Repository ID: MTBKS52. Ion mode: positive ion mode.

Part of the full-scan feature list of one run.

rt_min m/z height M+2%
4.96 225.075 4.4e1 -
4.97 678.195 2.4e1 -
4.98 579.168 5.9e1 -
4.98 495.126 3.8e1 -
4.99 355.120 5.3e1 -
4.99 578.155 5.3e1 -
5.00 182.191 5.2e1 -
5.01 130.966 4.1e1 -
5.01 831.218 3.1e1 -
5.01 128.955 3.7e1 -
5.02 141.962 4.0e1 -
5.02 189.091 3.2e1 -
5.02 112.016 1.8e1 -
5.02 209.161 1.6e1 -
5.02 823.607 1.4e1 -
5.03 642.209 5.4e1 -
5.04 565.142 2.0e1 -
5.04 511.234 1.8e1 -
5.05 578.168 5.3e1 -
5.05 141.959 4.2e1 -
5.05 186.958 2.5e1 -
5.05 570.314 2.5e1 -
5.06 493.134 5.1e1 -
5.06 739.091 1.8e1 -
5.06 102.015 1.5e1 -
5.07 538.228 1.5e1 -
5.07 331.082 5.8e1 -
5.07 589.182 5.3e1 -
5.07 597.279 2.8e1 -
5.08 110.019 1.4e1 -
5.11 127.041 3.4e1 -
5.11 163.063 3.3e1 -
5.12 447.183 7.5e1 -
5.12 307.106 4.9e1 -
5.12 145.050 2.5e1 -
5.12 456.249 2.1e1 -
5.13 838.395 3.6e1 -
5.13 789.216 1.8e1 -
5.14 130.968 5.4e1 -
5.15 787.205 7.6e1 -
5.15 596.161 3.4e1 -
5.16 788.193 4.6e1 -
5.17 128.954 4.6e1 -
5.18 393.206 7.7e1 -
5.18 588.320 4.3e1 -
5.19 336.184 3.9e1 -
5.19 655.177 3.6e1 -
5.20 112.015 1.9e1 -
5.21 459.124 1.3e1 -
5.22 111.019 4.2e1 -
5.22 158.005 3.0e1 -
5.23 357.130 5.4e1 -
5.23 186.955 3.3e1 -
5.23 134.076 1.5e1 -
5.23 416.265 3.6e1 -
5.24 130.966 4.8e1 -
5.24 761.264 2.6e1 -
5.24 169.977 1.4e1 -
5.25 401.155 5.2e1 -
5.25 353.088 4.4e1 -
5.25 123.047 2.7e1 -
5.26 550.240 3.2e1 -
5.26 130.007 1.4e1 -
5.27 538.238 1.9e1 -
5.29 731.248 2.1e1 -
5.30 1530.298 6.9e1 -
5.30 1009.213 3.8e1 -
5.31 1532.301 4.4e1 -
5.31 773.205 1.9e1 -
5.32 525.119 6.1e1 -
5.32 829.178 4.6e1 -
5.32 593.065 2.4e1 -
5.33 757.195 7.4e1 -
5.33 523.247 4.9e1 -
5.33 956.243 4.1e1 -
5.36 133.102 6.1e1 -
5.36 845.213 4.4e1 -
5.36 266.063 3.0e1 -
5.36 110.015 1.7e1 -
5.37 416.267 5.2e1 -
5.39 111.981 1.6e1 -
5.40 141.959 4.6e1 -
5.40 115.968 1.4e1 -
5.40 835.254 7.7e1 -
5.40 521.226 2.6e1 -
5.41 867.261 3.0e1 -
5.42 771.219 2.9e1 -
5.42 177.052 1.4e1 -
5.43 520.230 7.1e1 -
5.44 110.019 1.6e1 -
5.45 115.964 1.7e1 -
5.45 776.218 1.7e1 -
5.45 465.231 2.2e1 -
5.47 491.118 6.5e1 -
5.48 283.159 4.4e1 -
5.48 111.020 4.1e1 -
5.49 660.190 5.4e1 -
5.51 113.965 5.5e1 -
5.51 964.266 2.5e1 -
5.52 963.277 3.8e1 -
